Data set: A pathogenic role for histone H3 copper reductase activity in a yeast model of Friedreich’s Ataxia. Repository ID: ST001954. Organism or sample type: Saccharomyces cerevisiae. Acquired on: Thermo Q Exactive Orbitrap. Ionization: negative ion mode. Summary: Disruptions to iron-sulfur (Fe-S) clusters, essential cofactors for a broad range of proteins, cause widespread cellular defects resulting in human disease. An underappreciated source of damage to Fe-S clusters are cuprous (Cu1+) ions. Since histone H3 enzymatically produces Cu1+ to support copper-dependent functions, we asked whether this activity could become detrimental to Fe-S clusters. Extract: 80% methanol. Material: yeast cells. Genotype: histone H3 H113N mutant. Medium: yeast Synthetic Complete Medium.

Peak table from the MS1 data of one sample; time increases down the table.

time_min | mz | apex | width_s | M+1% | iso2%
11.63 | 170.9960 | 2.1e5 | 9 | - | -
11.63 | 115.0025 | 1.8e5 | 60 | - | -
11.63 | 128.0297 | 1.3e5 | 47 | - | -
11.63 | 280.0938 | 1.2e5 | 24 | - | -
11.63 | 139.0058 | 1.2e5 | 12 | - | -
11.63 | 175.0604 | 1.1e5 | 15 | - | -
11.63 | 252.0389 | 1.1e5 | 31 | - | -
11.63 | 306.0171 | 1.0e5 | 18 | - | -
11.63 | 372.0159 | 8.7e4 | 12 | - | -
11.63 | 184.0604 | 6.4e4 | 53 | - | -
11.63 | 221.0597 | 6.1e4 | 12 | - | -
11.63 | 613.1609 | 5.8e4 | 34 | - | -
11.63 | 374.2448 | 5.7e4 | 50 | - | -
11.63 | 174.9459 | 5.2e4 | 31 | - | -
11.63 | 560.1665 | 5.2e4 | 15 | - | -
11.63 | 233.1543 | 4.2e4 | 44 | - | -
11.68 | 399.1880 | 1.1e6 | 15 | 19 | -
11.68 | 194.9457 | 5.1e5 | 30 | - | -
11.68 | 351.0597 | 5.0e5 | 21 | - | -
11.68 | 404.0536 | 3.2e5 | 55 | - | -
11.68 | 325.1613 | 2.1e5 | 30 | - | -
11.68 | 241.0858 | 2.1e5 | 30 | - | -
11.68 | 216.9280 | 1.9e5 | 27 | - | -
11.68 | 250.0584 | 1.5e5 | 12 | - | -
11.68 | 474.1511 | 1.3e5 | 27 | - | -
11.68 | 117.9274 | 1.2e5 | 36 | - | -
11.68 | 264.9518 | 8.5e4 | 12 | - | -
11.73 | 145.0841 | 1.0e6 | 24 | - | -
11.73 | 265.0569 | 8.3e5 | 27 | - | -
11.73 | 273.1930 | 3.1e5 | 24 | - | -
11.73 | 411.1499 | 2.5e5 | 27 | - | -
11.73 | 329.1594 | 2.4e5 | 24 | - | -
11.73 | 359.0946 | 1.9e5 | 21 | - | -
11.73 | 265.0479 | 1.4e5 | 27 | - | -
11.73 | 426.0357 | 1.4e5 | 30 | - | -
11.78 | 243.0748 | 1.1e6 | 24 | - | -
11.78 | 229.0800 | 5.8e5 | 24 | - | -
11.78 | 328.0582 | 4.5e5 | 33 | - | -
11.78 | 203.0881 | 3.0e5 | 24 | - | -
11.78 | 248.0231 | 2.8e5 | 24 | - | -
